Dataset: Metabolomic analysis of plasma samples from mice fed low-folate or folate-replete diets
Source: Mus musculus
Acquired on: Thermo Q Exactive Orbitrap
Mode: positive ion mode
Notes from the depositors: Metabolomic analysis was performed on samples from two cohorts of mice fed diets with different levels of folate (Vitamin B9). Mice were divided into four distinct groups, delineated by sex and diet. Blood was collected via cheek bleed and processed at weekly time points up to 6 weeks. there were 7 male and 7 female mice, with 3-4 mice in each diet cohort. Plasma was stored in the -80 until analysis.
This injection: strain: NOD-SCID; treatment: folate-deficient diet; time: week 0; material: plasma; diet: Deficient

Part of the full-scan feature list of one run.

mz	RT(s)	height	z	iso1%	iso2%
203.053	550	3.3e7	1	6	1
386.146	550	4.7e6	1	15	-
244.079	550	2.9e6	-	-	-
302.070	550	2.9e6	-	-	-
304.150	551	2.1e6	-	-	-
309.129	552	3.4e6	1	11	-
744.582	552	1.5e6	-	-	-
710.830	553	1.2e6	-	-	-
189.123	555	4.4e6	1	10	-
130.044	555	1.4e6	-	-	-
146.092	556	1.9e7	1	4	-
229.118	556	8.0e6	1	11	-
152.032	556	1.9e6	-	-	-
169.058	557	1.6e7	1	5	-
151.048	557	3.4e6	-	-	-
744.538	557	1.7e6	-	-	-
781.863	557	1.3e6	-	-	-
225.123	558	6.7e6	1	11	-
762.243	558	1.7e6	1	50	-
171.076	559	4.8e6	1	7	-
822.959	559	1.4e6	-	-	-
744.489	559	1.3e6	-	-	-
743.742	559	1.2e6	-	-	-
130.050	562	3.1e8	1	0	1
147.076	562	2.6e8	1	0	1
84.044	562	2.2e7	1	5	-
131.053	562	1.7e7	1	12	-
148.080	562	1.5e7	1	12	-
101.071	562	7.3e6	1	5	-
148.073	562	2.1e6	-	-	-
127.087	562	1.4e6	-	-	-
681.949	562	1.4e6	-	-	-
190.119	563	8.8e6	1	6	-
173.092	563	3.5e6	-	-	-
126.022	567	4.9e7	1	2	5
773.075	569	1.2e6	-	-	-
251.036	570	1.8e6	-	-	-
133.061	572	4.7e6	-	-	-
176.103	572	1.6e6	-	-	-
227.114	579	1.6e6	-	-	-
599.614	583	3.7e6	3	84	-
234.077	584	5.0e6	1	8	-
219.097	584	4.0e6	1	9	-
250.051	584	1.3e6	-	-	-
606.941	585	1.5e6	3	84	-
898.916	586	3.9e6	2	96	-
204.134	586	1.7e6	-	-	-
118.061	587	1.4e7	1	3	-
106.050	587	8.3e6	-	-	-
76.039	587	2.2e6	-	-	-
399.144	587	1.5e6	-	-	-
175.071	587	1.2e6	-	-	-
110.057	588	1.6e6	-	-	-
744.678	591	1.2e6	-	-	-
259.140	593	1.4e6	-	-	-
148.060	594	9.0e6	1	6	-
154.074	595	7.0e6	-	-	-
136.064	595	2.5e6	-	-	-
102.055	595	1.3e6	-	-	-
159.076	597	1.6e8	1	6	1
198.085	597	3.1e7	1	6	-
113.071	597	7.3e6	1	6	-
115.087	597	2.1e6	-	-	-
373.180	597	1.8e6	1	16	-
114.055	597	1.7e6	-	-	-
70.065	597	1.5e6	-	-	-
141.066	597	1.4e6	-	-	-
351.198	597	1.4e6	-	-	-
133.097	597	1.3e6	-	-	-
176.103	598	1.2e8	1	7	1
214.059	598	3.2e6	-	-	-
177.100	598	1.5e6	-	-	-
184.073	599	1.3e7	-	-	-
116.071	599	2.4e6	-	-	-
744.631	599	1.4e6	-	-	-
162.076	606	4.1e6	1	6	-
144.066	606	2.4e6	-	-	-
139.055	607	2.5e6	-	-	-
104.107	612	2.6e7	-	-	-
365.105	613	1.2e6	1	16	-
90.091	617	1.4e6	-	-	-
276.119	619	2.0e7	1	11	1
104.107	620	8.8e7	1	0	-
105.110	620	4.8e6	-	-	-
298.100	620	2.8e6	1	11	-
212.043	620	2.3e6	-	-	-
205.082	621	6.8e6	1	8	-
144.982	623	5.1e6	-	-	-
305.145	623	4.7e6	1	11	-
146.980	623	2.4e6	-	-	-
265.112	623	1.5e6	-	-	-
104.109	624	1.3e6	-	-	-
176.067	626	1.2e6	-	-	-
235.092	638	2.7e6	1	9	-
241.031	639	4.6e6	1	6	10
249.045	639	1.9e6	-	-	-
263.013	639	1.6e6	-	-	-
245.038	640	1.5e6	-	-	-
276.155	643	3.4e6	1	12	-
247.140	644	1.9e6	1	10	28
219.134	644	1.2e6	-	-	-
262.103	645	1.8e6	-	-	-
176.961	654	1.2e6	-	-	-
337.171	672	2.3e6	1	14	-
175.144	679	2.6e6	-	-	-
203.150	686	8.7e6	1	8	-
427.094	693	1.1e7	1	16	8
449.076	694	1.9e6	1	15	-
304.161	699	9.3e6	1	10	-
370.073	699	2.5e6	1	13	10
276.155	701	4.0e6	1	12	-
613.157	724	4.0e6	1	24	10
234.077	725	1.7e6	-	-	-
619.165	725	1.6e6	1	21	-
307.083	725	1.4e6	2	21	-
189.160	735	5.2e6	1	9	-
215.016	751	6.0e6	1	7	-
160.076	751	4.5e6	1	11	-
191.139	753	7.0e6	1	10	-
133.097	755	1.2e7	1	5	-
116.071	755	9.9e6	-	-	-
115.087	757	2.4e6	1	7	-
189.135	763	1.9e6	1	8	-
137.071	766	1.3e6	-	-	-
130.086	773	3.5e6	1	7	-
161.128	775	1.8e7	1	8	1
234.077	785	2.1e6	-	-	-
147.113	802	7.9e6	-	-	-
147.113	810	3.3e7	-	-	-
155.127	810	2.4e6	-	-	-
191.077	811	1.3e6	1	8	-
169.095	812	2.1e6	-	-	-
130.086	814	2.8e7	1	7	-
155.127	814	3.2e6	-	-	-
84.081	814	2.9e6	1	5	-
148.116	814	2.3e6	-	-	-
137.103	818	2.3e6	-	-	-
197.101	846	2.3e6	-	-	-
176.116	846	1.9e6	1	7	-
175.119	847	1.3e8	1	7	-
158.092	847	2.0e6	1	7	-
130.097	847	1.6e6	1	6	-
185.127	848	1.5e7	-	-	-
214.091	990	1.6e6	-	-	-
212.095	1020	3.8e7	1	7	-
250.051	1043	1.8e6	-	-	-
144.982	1050	1.9e6	-	-	-
234.077	1058	6.1e6	1	7	-
128.948	1067	2.0e6	-	-	-
130.958	1067	1.9e6	-	-	-
212.033	1071	2.7e6	-	-	-
275.913	1071	2.3e6	-	-	-
592.802	1072	6.2e6	-	-	-
252.928	1072	4.6e6	-	-	-
128.948	1072	3.3e6	-	-	-
420.866	1072	3.2e6	-	-	-
128.959	1072	2.7e6	-	-	-
354.895	1072	2.6e6	-	-	-
632.846	1072	2.2e6	1	12	8
716.828	1072	1.8e6	-	-	-
906.774	1072	1.7e6	1	13	-
276.914	1072	1.6e6	-	-	-
128.916	1072	1.3e6	-	-	-
539.847	1072	1.2e6	-	-	-
128.961	1072	1.2e6	-	-	-
742.755	1072	1.2e6	-	-	-
234.918	1074	1.1e8	1	3	1
168.946	1074	3.1e7	1	2	1
424.864	1074	1.0e7	1	5	2
530.829	1074	5.1e6	1	7	-
358.892	1074	5.1e6	1	5	-
157.083	1074	4.7e6	-	-	-
464.882	1074	3.7e6	1	7	-
764.736	1074	2.5e6	1	15	-
213.146	1074	2.4e6	-	-	-
822.792	1074	1.9e6	1	13	-
738.810	1074	1.9e6	1	16	-
466.855	1074	1.3e6	-	-	-
634.819	1074	1.3e6	-	-	-
800.810	1074	1.2e6	-	-	-
128.953	1075	4.2e8	1	1	1
340.881	1075	5.5e7	1	4	2
380.874	1075	3.5e7	1	4	2
446.846	1075	2.7e7	1	5	3
486.838	1075	1.5e7	-	-	-
552.810	1075	1.4e7	1	5	3
402.882	1075	1.0e7	1	5	-
208.938	1075	7.5e6	-	-	-
658.773	1075	6.5e6	1	6	-
508.846	1075	5.9e6	1	8	6
592.828	1075	5.1e6	-	-	-
486.864	1075	5.0e6	1	8	-
296.918	1075	4.9e6	1	5	3
570.846	1075	4.7e6	-	-	-
614.809	1075	4.0e6	1	10	-
636.791	1075	4.0e6	-	-	-
654.828	1075	3.9e6	1	11	-
676.809	1075	3.4e6	1	10	-
698.791	1075	2.4e6	1	13	7
548.865	1075	2.3e6	-	-	-
